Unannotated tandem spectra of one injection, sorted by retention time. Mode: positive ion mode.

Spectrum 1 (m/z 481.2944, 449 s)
481.2923; 1.00
475.3824; 0.01
449.9337; 0.02
440.3624; 0.01
435.2842; 0.08
416.1254; 0.03
355.1844; 0.02
330.1751; 0.01
327.1945; 0.03
309.1827; 0.29
167.7999; 0.01
167.1057; 0.18

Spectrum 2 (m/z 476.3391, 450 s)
469.2948; 0.15
415.2661; 0.05
287.2553; 0.16
287.2006; 1.00
217.1229; 0.14
205.1165; 0.12
191.1148; 0.50

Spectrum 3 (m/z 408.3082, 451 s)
406.2937; 0.21
362.3021; 0.18
303.1705; 0.05
266.1753; 0.14
264.1825; 0.04
250.2163; 0.04
250.1776; 1.00
248.1594; 0.08
239.1958; 0.03
236.1922; 0.06
236.1626; 0.38
235.9325; 0.04
234.9473; 0.04
222.1782; 0.04
221.1708; 0.09
220.9650; 0.04
220.1784; 0.09
215.1730; 0.05
206.1503; 0.27
192.1455; 0.03
189.2356; 0.04
178.1230; 0.07
176.9126; 0.05
168.1036; 0.06
165.0733; 0.04
164.1065; 0.09
152.0759; 0.04
150.0504; 0.04
122.0540; 0.05
113.0117; 0.06
99.0265; 0.04
94.0302; 0.10
81.0163; 0.07

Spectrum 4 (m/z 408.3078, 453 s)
406.2945; 0.25
362.2975; 0.24
295.1924; 0.04
294.1686; 0.03
272.2560; 0.03
266.2344; 0.03
266.2117; 0.04
266.1745; 0.55
255.2152; 0.04
250.2352; 0.07
250.2086; 0.13
250.1766; 1.00
248.1628; 0.14
236.1586; 0.53
225.8105; 0.03
221.1769; 0.27
220.1690; 0.09
206.1454; 0.16
202.1652; 0.04
192.1356; 0.06
178.1206; 0.04
176.1514; 0.04
169.0323; 0.03
164.1114; 0.04
160.1173; 0.03
151.0574; 0.04
150.0852; 0.08
138.0524; 0.06
136.0844; 0.06
136.0682; 0.03
124.0354; 0.03
113.0117; 0.10
95.0879; 0.03
95.0336; 0.03
94.0305; 0.10
81.0154; 0.16

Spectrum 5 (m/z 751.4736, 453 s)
751.4841; 1.00
742.8600; 0.02
701.2928; 0.06
671.6779; 0.05
587.7841; 0.02
587.5287; 0.02
587.4293; 0.39
455.2394; 0.09

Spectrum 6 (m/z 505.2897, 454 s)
505.2874; 1.00
459.2821; 0.03
356.2589; 0.02
356.1877; 0.02
355.1839; 0.17
354.7109; 0.01
354.3665; 0.01
354.1851; 0.11
353.1679; 0.09
352.1658; 0.09
309.2330; 0.04
309.1806; 0.05
308.1921; 0.02
307.1672; 0.21
105.0683; 0.08

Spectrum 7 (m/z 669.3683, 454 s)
357.2014; 0.04
356.1839; 0.11
355.1830; 1.00
339.1709; 0.14

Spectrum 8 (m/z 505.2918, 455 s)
505.2862; 1.00
453.7348; 0.07
355.1820; 0.60
354.1811; 0.21
354.1196; 0.10
353.6932; 0.06
353.1663; 0.12
309.1770; 0.12
287.0519; 0.03
191.0993; 0.06

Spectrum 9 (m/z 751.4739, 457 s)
751.4771; 1.00
749.2678; 0.03
587.4336; 0.15
381.1983; 0.06

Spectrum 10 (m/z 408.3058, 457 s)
362.3232; 0.13
362.2881; 0.06
321.1906; 0.03
266.1792; 0.36
253.1683; 0.11
251.2609; 0.02
250.1783; 1.00
249.1635; 0.06
236.1606; 0.41
221.1741; 0.25
220.1665; 0.22
206.1533; 0.07
206.1191; 0.05
192.1410; 0.20
191.1516; 0.07
180.1016; 0.09
178.1222; 0.29
177.1238; 0.07
152.0634; 0.06
136.0729; 0.05
113.0093; 0.05
108.0376; 0.07
94.0267; 0.06
87.8809; 0.08
81.0178; 0.31

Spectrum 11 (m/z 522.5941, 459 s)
522.5974; 1.00
484.0843; 0.08

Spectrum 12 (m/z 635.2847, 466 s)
635.2828; 1.00
607.2859; 0.07
580.2889; 0.03
576.2701; 0.04
575.2612; 0.62
547.2769; 0.05
547.2293; 0.14
533.2457; 0.03
531.2415; 0.03
520.1927; 0.04
519.2455; 0.07
505.2304; 0.02
501.2346; 0.03
491.2130; 0.10
489.2055; 0.05
487.2119; 0.03
477.2324; 0.02
475.2195; 0.03
474.1970; 0.12
463.2524; 0.03
461.1923; 0.03
448.1872; 0.05
447.2107; 0.13
446.2095; 0.14
445.2015; 0.10
445.1579; 0.03
432.1759; 0.03
431.2176; 0.04
431.1887; 0.07
430.1779; 0.04
419.2073; 0.08
403.1555; 0.04
355.1001; 0.03
347.1248; 0.03
237.0966; 0.03
154.1170; 0.03

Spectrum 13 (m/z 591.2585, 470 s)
591.2523; 1.00
559.2220; 0.20
531.2327; 0.49
515.2403; 0.15
514.2164; 0.18
503.2356; 0.14
499.1944; 0.12
490.2273; 0.15
489.2362; 0.41
487.2103; 0.17
486.2081; 0.15
485.2255; 0.23
475.8313; 0.20
472.1999; 0.09
463.8693; 0.08
461.1969; 0.31
459.2098; 0.13
459.1800; 0.11
457.2565; 0.16
452.1906; 0.11
450.8516; 0.11
447.1656; 0.12
445.2675; 0.09
445.1752; 0.13
444.2275; 0.20
441.1577; 0.12
440.2979; 0.13
433.2267; 0.10
430.2073; 0.11
415.1793; 0.11
409.2180; 0.18
401.1826; 0.15
388.1736; 0.14
385.1441; 0.13
347.1475; 0.10
337.1603; 0.14

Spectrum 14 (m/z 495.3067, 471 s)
495.3055; 1.00
369.1959; 0.15
341.2170; 0.17
329.2352; 0.04

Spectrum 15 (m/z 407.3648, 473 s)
407.3648; 1.00
325.2829; 0.10
323.2674; 0.15
297.2522; 0.11
269.2216; 0.26
262.0440; 0.05
259.2357; 0.14
257.1913; 0.10
227.1868; 0.16
217.2157; 0.11
217.1923; 0.16
215.1880; 0.20
201.1631; 0.13
200.2280; 0.04
200.1859; 0.12
199.1549; 0.22
170.1119; 0.19
149.1261; 0.18
131.0872; 0.19
123.1139; 0.20
105.0683; 0.18

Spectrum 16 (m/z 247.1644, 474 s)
247.1667; 0.24
229.2018; 0.03
218.1190; 0.02
206.1380; 0.06
189.9907; 0.03
189.1139; 0.15
165.1128; 0.12
148.0844; 0.16
125.8643; 0.03
125.0862; 0.06
124.0872; 1.00
123.9048; 0.04

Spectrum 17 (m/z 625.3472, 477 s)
625.3495; 1.00
614.3897; 0.02
609.9187; 0.05
607.4713; 0.04
597.8959; 0.03
484.3295; 0.03
346.2407; 0.02
343.2435; 0.03
343.1931; 0.07
342.1799; 0.02
341.1686; 0.51
323.1567; 0.03
313.1744; 0.15
295.1686; 0.04
283.1750; 0.05
215.0705; 0.03

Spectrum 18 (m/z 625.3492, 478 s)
625.3456; 1.00
471.2546; 0.02
344.1797; 0.05
343.1847; 0.08
341.1857; 0.23
313.1786; 0.03
283.1684; 0.04
116.9658; 0.03

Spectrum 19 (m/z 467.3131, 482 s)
439.3008; 0.15
421.3137; 0.07
331.1909; 1.00
313.1850; 0.15
287.2672; 0.05
285.9647; 0.02
285.1812; 0.49
267.1724; 0.12
243.1373; 0.12
229.1232; 0.09
225.0849; 0.12
215.1080; 0.33
203.1016; 0.15
191.1101; 0.19
175.0737; 0.08
167.2097; 0.12
137.1415; 0.30

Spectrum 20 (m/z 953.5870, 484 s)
507.8570; 0.06
507.5972; 0.04
491.2927; 0.03
490.2970; 0.40
490.1785; 0.08
489.9276; 0.03
489.3199; 0.18
489.2862; 0.29
488.2894; 0.31
488.0901; 0.23
487.2773; 0.67
394.1891; 0.23
354.1643; 0.19
353.2296; 0.17
353.1703; 1.00
352.8822; 0.15
309.1734; 0.03
308.1780; 0.09
307.1684; 0.20

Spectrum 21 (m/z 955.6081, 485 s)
649.6965; 0.02
605.6599; 0.03
490.2995; 0.13
489.2997; 1.00
489.0882; 0.05
371.1889; 0.04
363.8223; 0.03
355.7566; 0.04
354.1766; 0.08
353.4095; 0.04
353.1743; 0.50
308.1658; 0.20
307.1707; 0.06

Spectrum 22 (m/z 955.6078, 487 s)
820.4900; 0.04
614.4499; 0.07
513.3207; 0.04
492.1536; 0.04
490.2987; 0.05
489.3011; 0.66
398.8098; 0.03
394.1902; 0.05
355.1761; 0.09
354.1715; 0.35
353.1698; 1.00
325.1831; 0.08
308.1579; 0.04
307.1668; 0.29
280.7686; 0.09
243.2156; 0.06

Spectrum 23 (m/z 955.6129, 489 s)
955.6235; 0.10
822.4829; 0.08
613.4736; 0.18
596.4628; 0.08
489.2931; 0.36
394.2053; 0.11
382.3831; 0.11
353.8355; 0.05
353.1709; 1.00
335.2395; 0.19
318.2367; 0.14
317.2374; 0.07
307.1740; 0.21

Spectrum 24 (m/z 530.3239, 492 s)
507.3024; 0.09
490.3105; 0.02
489.2968; 1.00
474.8730; 0.03
371.1796; 0.10
354.1830; 0.02
353.1734; 0.19
307.1660; 0.25

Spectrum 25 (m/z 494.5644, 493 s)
494.5579; 1.00
487.7740; 0.11
270.3077; 0.08

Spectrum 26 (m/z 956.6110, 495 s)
820.4658; 0.09
490.3006; 0.22
489.2927; 0.16
372.1738; 0.10
354.1726; 0.75
353.1767; 1.00

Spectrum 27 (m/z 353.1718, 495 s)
353.1679; 1.00
312.3347; 0.07
308.1783; 0.07
307.1671; 0.07
286.7894; 0.08
217.0898; 0.12
214.1066; 0.08

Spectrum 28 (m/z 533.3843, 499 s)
492.3120; 0.16
177.0532; 1.00

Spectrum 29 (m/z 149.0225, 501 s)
149.0231; 1.00
121.0292; 0.18

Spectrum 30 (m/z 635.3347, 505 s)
635.3337; 1.00
626.9755; 0.03
591.3463; 0.06
573.3351; 0.04
549.9111; 0.01
548.9233; 0.01
482.1758; 0.02
359.2377; 0.02
351.1557; 0.14
346.9740; 0.02
325.1741; 0.06
310.0452; 0.02
308.1758; 0.08
307.1653; 0.33
306.1545; 0.03
305.1431; 0.01
283.1688; 0.02
268.3085; 0.02

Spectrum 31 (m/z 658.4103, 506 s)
658.4083; 0.98
614.3561; 0.08
613.3396; 0.13
567.3427; 0.07
395.2091; 0.06
368.1964; 0.09
341.1772; 0.09
329.1689; 0.18
316.0881; 0.07
311.1593; 0.07
301.1795; 0.24
286.1995; 0.15
285.1835; 1.00
284.1766; 0.04
283.1855; 0.05
283.1561; 0.11
273.1968; 0.16
273.1770; 0.22
269.1445; 0.09
267.1700; 0.09
262.9496; 0.08
259.0922; 0.06
255.1109; 0.04
243.1412; 0.11
240.1467; 0.08
231.1325; 0.08
225.1423; 0.15
201.0901; 0.08
197.1293; 0.09

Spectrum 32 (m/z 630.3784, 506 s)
614.4597; 0.03
613.3442; 0.11
567.3373; 0.06
341.1736; 0.03
330.1671; 0.03
329.1747; 0.18
301.1840; 0.18
295.1657; 0.03
286.1858; 0.06
285.1841; 1.00
284.1732; 0.03
283.1653; 0.20
273.1811; 0.10
269.1493; 0.02
259.0942; 0.06
257.1535; 0.03
253.1619; 0.04
251.9992; 0.04
243.1384; 0.13
241.1304; 0.04
235.8622; 0.03
233.1212; 0.05
229.1180; 0.03
228.1140; 0.04
225.1348; 0.14
218.1106; 0.04
215.1049; 0.12
213.0887; 0.07
205.1274; 0.03
205.0818; 0.04
176.0621; 0.04
173.0521; 0.02
169.0973; 0.03
169.0663; 0.03
159.0804; 0.03
138.0817; 0.03

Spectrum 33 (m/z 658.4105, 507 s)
613.3708; 0.17
558.7336; 0.16
361.1655; 0.05
357.1907; 0.15
286.1908; 0.22
285.1911; 1.00
284.0090; 0.16
273.1790; 0.09
223.1184; 0.25
217.1193; 0.25
217.0403; 0.25
215.1087; 0.33

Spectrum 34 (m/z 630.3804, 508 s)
418.3373; 0.09
391.1527; 0.16
285.1815; 1.00
253.1175; 0.10
243.1349; 0.21
226.0589; 0.03
209.0552; 0.06

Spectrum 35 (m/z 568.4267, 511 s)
568.4283; 1.00
476.3648; 0.46
441.3126; 0.04
351.2592; 0.05
338.2577; 0.13
330.2375; 0.04
323.2713; 0.03
323.2381; 0.05
245.1320; 0.04
243.1751; 0.03
235.1494; 0.04
225.1726; 0.06
223.1509; 0.06
222.1459; 0.04
217.1590; 0.04
215.1844; 0.04
211.1471; 0.05
209.1384; 0.06
201.1745; 0.04
197.1319; 0.10
194.1054; 0.05
187.1491; 0.04
183.1154; 0.08
179.0849; 0.08
175.1498; 0.08
173.1350; 0.04
171.1156; 0.13
170.1076; 0.07
169.1029; 0.10
159.1163; 0.08
145.0996; 0.10
135.1142; 0.06
134.0998; 0.03
133.1071; 0.04
119.0865; 0.12
93.0730; 0.03

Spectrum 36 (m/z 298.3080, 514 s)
298.3091; 1.00
282.8810; 0.05
280.3090; 0.13
216.1566; 0.10

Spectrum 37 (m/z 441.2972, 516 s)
441.2954; 1.00
405.1705; 0.16
323.1925; 0.10
305.7090; 0.04
305.1635; 0.19
281.1915; 0.16
267.3062; 0.18
259.2103; 0.14
169.0480; 0.16

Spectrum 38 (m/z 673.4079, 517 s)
673.4091; 1.00
667.9586; 0.03
371.1659; 0.04
353.3833; 0.01
353.1683; 0.16
343.2256; 0.21
325.2149; 0.06
307.1602; 0.05

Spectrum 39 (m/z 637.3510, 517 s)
637.3451; 1.00
353.1775; 0.38
307.2020; 0.23
307.1643; 0.37

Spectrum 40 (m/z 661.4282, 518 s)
661.4273; 1.00
617.8786; 0.06
616.4464; 0.10
616.3651; 0.28
344.1945; 0.33
343.2620; 0.21
286.1872; 0.19
285.1876; 0.40
284.1724; 0.33
274.1851; 0.12
271.1257; 0.23
228.1167; 0.20
191.1077; 0.23

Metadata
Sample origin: Rosmarinus officinalis
Acquired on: Maxis II qTOF
Method: Maxis II qTOF
Material: leaf
Setting: plant zone 3
Project: Rosmarinus officinalis - Rosemary plant - 3D molecular cartography
